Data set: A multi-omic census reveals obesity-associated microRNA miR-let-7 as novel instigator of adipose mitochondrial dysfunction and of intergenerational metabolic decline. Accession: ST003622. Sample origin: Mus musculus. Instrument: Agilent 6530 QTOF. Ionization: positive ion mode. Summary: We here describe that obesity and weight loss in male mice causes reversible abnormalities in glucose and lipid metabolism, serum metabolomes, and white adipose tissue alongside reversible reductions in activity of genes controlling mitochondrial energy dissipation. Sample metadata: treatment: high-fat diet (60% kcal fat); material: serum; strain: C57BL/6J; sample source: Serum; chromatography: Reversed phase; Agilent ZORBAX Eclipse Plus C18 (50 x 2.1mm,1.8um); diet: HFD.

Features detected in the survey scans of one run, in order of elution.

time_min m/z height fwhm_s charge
1.01 212.841 9.7e2 8 -
1.01 173.042 9.3e2 3 -
1.02 323.000 1.9e3 14 -
1.02 257.073 1.9e3 4 -
1.02 548.606 8.6e2 4 -
1.03 244.080 1.3e3 5 -
1.03 209.017 1.2e3 2 -
1.03 370.743 1.0e3 6 -
1.03 273.048 9.8e2 4 -
1.03 390.709 9.4e2 7 -
1.03 270.796 8.7e2 4 -
1.03 334.942 6.9e2 6 -
1.03 187.058 4.0e3 3 -
1.03 188.127 3.0e3 4 -
1.03 258.818 1.7e3 6 -
1.03 380.216 1.2e3 3 -
1.03 388.204 8.6e2 2 -
1.03 398.759 7.6e2 6 -
1.03 434.697 7.1e2 2 -
1.04 367.139 1.6e3 2 -
1.04 200.861 1.3e3 7 -
1.04 152.027 9.5e2 4 -
1.04 171.072 8.3e2 2 -
1.04 159.113 7.0e2 4 -
1.04 129.078 3.2e3 3 -
1.04 191.042 3.1e3 9 -
1.04 402.942 2.2e3 7 -
1.04 382.217 1.8e3 3 -
1.04 98.061 1.7e3 2 -
1.04 287.121 1.3e3 2 -
1.04 263.075 1.2e3 10 -
1.04 370.746 1.0e3 3 -
1.04 245.074 9.7e2 2 -
1.04 340.799 8.9e2 7 -
1.04 197.096 8.3e2 3 -
1.04 396.206 8.0e2 3 -
1.04 330.755 7.2e2 4 -
1.04 458.710 6.9e2 4 -
1.05 280.840 1.6e3 9 -
1.05 344.982 1.6e3 10 -
1.05 247.130 1.3e3 2 -
1.05 312.783 1.1e3 11 -
1.05 123.056 8.2e2 4 -
1.05 510.811 7.9e2 4 -
1.05 176.163 3.3e3 3 -
1.05 170.030 1.7e3 1 -
1.05 255.099 1.2e3 5 -
1.05 924.017 1.1e3 10 -
1.05 518.865 9.6e2 4 -
1.05 578.816 8.2e2 9 -
1.05 178.122 6.9e2 6 -
1.06 155.055 2.8e3 4 -
1.06 130.082 1.8e3 8 -
1.06 231.134 1.2e3 2 -
1.06 338.802 1.0e3 5 -
1.06 246.094 7.9e2 3 -
1.06 493.033 7.1e2 2 -
1.06 222.881 2.4e3 9 -
1.06 120.988 2.0e3 3 -
1.06 224.877 1.0e3 2 -
1.06 520.851 9.6e2 3 -
1.06 518.853 8.9e2 6 -
1.06 404.938 8.9e2 7 -
1.06 456.714 8.0e2 8 -
1.06 134.078 8.0e2 3 -
1.06 178.061 7.2e2 5 -
1.07 180.896 1.7e3 9 -
1.07 282.837 1.4e3 7 -
1.07 247.023 1.1e3 3 -
1.07 259.094 9.5e2 3 -
1.07 238.854 9.1e2 5 -
1.07 296.813 8.4e2 5 -
1.07 328.999 7.9e2 3 -
1.07 104.994 7.4e2 5 -
1.08 150.112 3.2e3 3 -
1.08 119.017 2.8e3 3 -
1.08 206.895 1.7e3 9 -
1.08 217.120 8.4e2 3 -
1.08 212.839 8.1e2 5 -
1.08 151.043 7.8e2 4 -
1.08 227.943 7.1e2 3 -
1.08 171.026 6.7e2 2 -
1.08 232.908 6.7e2 6 -
1.08 189.158 1.4e3 3 -
1.08 208.892 1.2e3 7 -
1.08 507.952 1.0e3 3 -
1.08 165.092 9.8e2 2 -
1.08 346.197 7.9e2 3 -
1.09 158.966 1.9e3 4 -
1.09 293.176 1.8e3 2 -
1.09 371.047 9.4e2 3 -
1.09 338.796 8.6e2 4 -
1.09 148.090 2.0e3 4 -
1.09 572.097 9.6e2 3 -
1.09 305.147 9.2e2 2 -
1.09 137.069 8.2e2 3 -
1.09 135.003 7.3e2 6 -
1.10 943.991 2.1e3 101 1
1.10 449.994 1.9e3 3 -
1.10 142.050 1.0e3 3 -
